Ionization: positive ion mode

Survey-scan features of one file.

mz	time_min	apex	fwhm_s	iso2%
100.011	10.46	1.2e1	5	-
149.938	10.46	6.5e0	5	-
110.018	10.47	5.1e1	22	-
241.888	10.47	4.9e1	7	-
492.266	10.47	3.7e1	4	-
335.264	10.48	2.0e1	4	-
154.992	10.48	3.3e1	13	-
172.975	10.49	1.2e1	5	-
412.218	10.50	1.6e1	4	-
102.030	10.50	4.1e0	3	-
130.969	10.51	6.8e1	22	-
169.983	10.51	2.5e1	5	-
124.952	10.51	6.1e0	5	-
156.012	10.51	4.1e0	4	-
315.853	10.51	3.0e0	5	-
186.965	10.53	7.8e1	5	-
413.217	10.53	5.9e0	5	-
143.961	10.55	3.7e1	6	-
153.991	10.55	1.6e1	8	-
172.990	10.55	1.2e1	5	-
147.972	10.55	1.1e1	6	-
142.965	10.56	1.1e1	5	-
153.013	10.56	5.2e0	8	-
137.984	10.57	1.0e1	4	-
731.298	10.58	5.3e1	4	-
246.866	10.59	6.1e0	3	-
128.953	10.60	6.7e1	7	-
571.247	10.60	1.4e1	7	-
696.400	10.60	1.3e1	4	-
130.971	10.61	6.6e1	8	-
109.022	10.61	7.1e0	3	-
159.980	10.62	1.6e1	3	-
163.985	10.63	1.1e1	5	-
143.965	10.64	3.9e1	4	-
111.521	10.65	3.3e1	29	-
142.982	10.65	1.5e1	4	-
169.985	10.66	2.7e1	4	-
366.370	10.66	1.2e1	3	-
243.885	10.68	1.9e1	4	-
100.510	10.69	3.4e1	7	-
141.003	10.69	2.2e1	5	-
459.256	10.69	4.1e0	4	-
186.962	10.70	7.0e1	6	-
110.019	10.70	5.2e1	9	-
275.203	10.70	1.9e1	6	-
112.516	10.70	1.6e1	12	-
241.891	10.73	3.9e1	4	-
303.882	10.73	1.6e1	3	-
141.962	10.74	9.2e1	5	-
167.993	10.75	8.1e0	4	-
129.963	10.75	7.1e0	7	-
126.964	10.76	1.2e1	4	-
163.985	10.76	9.1e0	4	-
130.967	10.77	6.3e1	2	-
111.523	10.77	3.3e1	5	-
113.015	10.77	2.9e1	8	-
153.985	10.77	1.4e1	3	-
101.070	10.78	1.3e1	6	-
159.982	10.78	1.3e1	7	-
114.975	10.78	1.2e1	5	-
131.976	10.78	6.1e0	3	-
115.962	10.80	2.7e1	4	-
577.270	10.80	1.6e1	4	-
130.968	10.81	6.8e1	14	-
143.961	10.81	3.0e1	5	-
111.984	10.81	2.6e1	5	-
142.963	10.81	1.2e1	7	-
126.970	10.81	7.7e0	6	-
128.953	10.82	6.5e1	10	-
113.967	10.83	9.0e1	17	-
145.953	10.83	1.8e1	4	-
100.511	10.84	4.1e1	9	-
140.998	10.84	3.2e1	10	-
144.981	10.86	1.1e1	3	-
130.966	10.86	5.2e1	4	-
111.980	10.86	2.7e1	9	-
156.960	10.86	1.4e1	4	-
110.516	10.86	1.2e1	6	-
114.021	10.86	5.1e0	5	-
110.018	10.88	5.5e1	8	-
186.966	10.89	7.2e1	10	-
100.015	10.89	2.1e1	5	-
114.958	10.89	8.1e0	4	-
182.984	10.90	4.1e1	9	-
243.892	10.92	1.7e1	3	-
101.007	10.92	9.9e0	4	-
115.966	10.93	3.3e1	9	-
184.990	10.94	4.9e1	8	-
138.975	10.94	9.1e0	4	-
125.966	10.94	8.1e0	5	-
187.968	10.94	6.1e0	4	-
103.961	10.94	5.1e0	7	-
331.137	10.95	2.5e1	5	-
114.083	10.95	6.1e0	4	-
113.019	10.96	2.3e1	6	-
144.988	10.96	1.6e1	7	-
171.165	10.96	4.1e0	7	-
241.883	10.97	4.4e1	5	-
140.956	10.97	1.3e1	8	-
110.520	10.97	9.6e0	6	-
172.995	10.97	9.6e0	7	-
140.994	10.98	2.8e1	4	-
159.990	10.98	8.1e0	4	-
128.957	10.99	7.1e1	4	-
156.985	10.99	2.5e1	4	-
100.007	10.99	1.5e1	5	-
243.893	11.00	1.8e1	6	-
101.004	11.00	4.1e0	5	-
111.522	11.01	3.6e1	7	-
317.201	11.01	1.3e1	3	-
128.953	11.03	7.2e1	34	-
159.968	11.03	1.6e1	8	-
165.986	11.03	1.8e1	3	-
186.967	11.04	6.8e1	4	-
149.948	11.04	9.1e0	4	-
103.959	11.04	5.1e0	3	-
114.079	11.05	6.1e0	5	-
241.885	11.08	5.5e1	6	-
115.968	11.08	3.8e1	11	-
368.162	11.08	9.1e0	4	-
113.016	11.10	2.7e1	25	-
172.957	11.11	8.1e0	3	-
111.519	11.12	4.2e1	7	-
140.997	11.12	3.3e1	6	-
149.041	11.12	8.1e0	4	-
130.970	11.14	5.5e1	13	-
184.992	11.14	4.9e1	8	-
143.964	11.14	4.5e1	6	-
185.984	11.14	9.1e0	7	-
180.994	11.15	4.1e0	4	-
186.969	11.16	7.1e1	3	-
149.954	11.17	1.0e1	7	-
213.890	11.17	9.1e0	3	-
129.030	11.17	3.0e0	3	-
111.977	11.18	2.1e1	7	-
101.009	11.18	9.1e0	12	-
109.019	11.18	4.9e0	4	-
182.982	11.19	4.0e1	5	-
183.959	11.19	4.1e0	4	-
113.965	11.21	8.3e1	16	46
100.006	11.21	1.3e1	6	-
102.087	11.21	6.8e0	6	-
171.160	11.21	5.1e0	5	-
131.928	11.22	6.1e0	8	-
113.968	11.23	7.3e1	5	-
184.990	11.24	5.1e1	6	-
165.986	11.24	2.0e1	8	-
110.520	11.24	9.1e0	11	-
391.811	11.24	3.0e0	5	-
112.515	11.25	2.4e1	2	-
153.994	11.25	1.2e1	4	-
172.001	11.25	1.6e1	4	-
621.262	11.25	7.1e0	5	-
337.076	11.25	6.1e0	4	-
542.327	11.26	8.6e1	5	-
240.100	11.26	4.3e1	4	-
412.206	11.26	3.5e1	5	-
100.957	11.26	5.1e0	5	-
130.966	11.27	4.8e1	4	-
186.962	11.28	6.2e1	5	-
184.071	11.28	1.2e1	6	-
110.019	11.30	6.6e1	22	-
165.992	11.30	1.8e1	4	-
112.964	11.31	1.6e1	6	-
139.022	11.32	7.9e0	5	-
110.515	11.32	7.1e0	4	-
154.986	11.34	3.2e1	7	-
171.993	11.34	1.4e1	6	-
532.344	11.35	4.4e1	5	-
169.990	11.35	1.8e1	5	-
1009.535	11.35	1.6e1	4	-
559.160	11.35	5.3e1	5	-
469.212	11.35	3.9e1	6	-
144.986	11.35	1.4e1	7	-
111.522	11.36	4.2e1	12	-
461.181	11.36	1.5e1	4	-
487.245	11.37	8.2e1	9	-
558.165	11.37	6.8e1	6	-
129.963	11.37	8.1e0	4	-
108.967	11.37	7.1e0	4	-
229.064	11.37	6.7e0	4	-
139.990	11.38	5.5e1	3	-
143.965	11.38	4.6e1	6	-
163.992	11.38	1.1e1	7	-
114.014	11.38	9.1e0	6	-
243.885	11.40	2.0e1	3	-
100.012	11.41	2.1e1	7	-
149.037	11.41	5.8e0	5	-
139.989	11.42	6.2e1	4	-
145.957	11.43	1.9e1	5	-
114.074	11.43	1.2e1	3	-
167.995	11.44	7.1e0	4	-
130.970	11.45	5.2e1	12	-
111.980	11.45	2.6e1	3	-
126.971	11.45	1.0e1	3	-
110.515	11.46	8.9e0	4	-
186.964	11.47	7.1e1	6	-
523.286	11.48	7.0e1	6	-
223.983	11.48	2.0e1	4	-
389.805	11.48	6.1e0	5	-
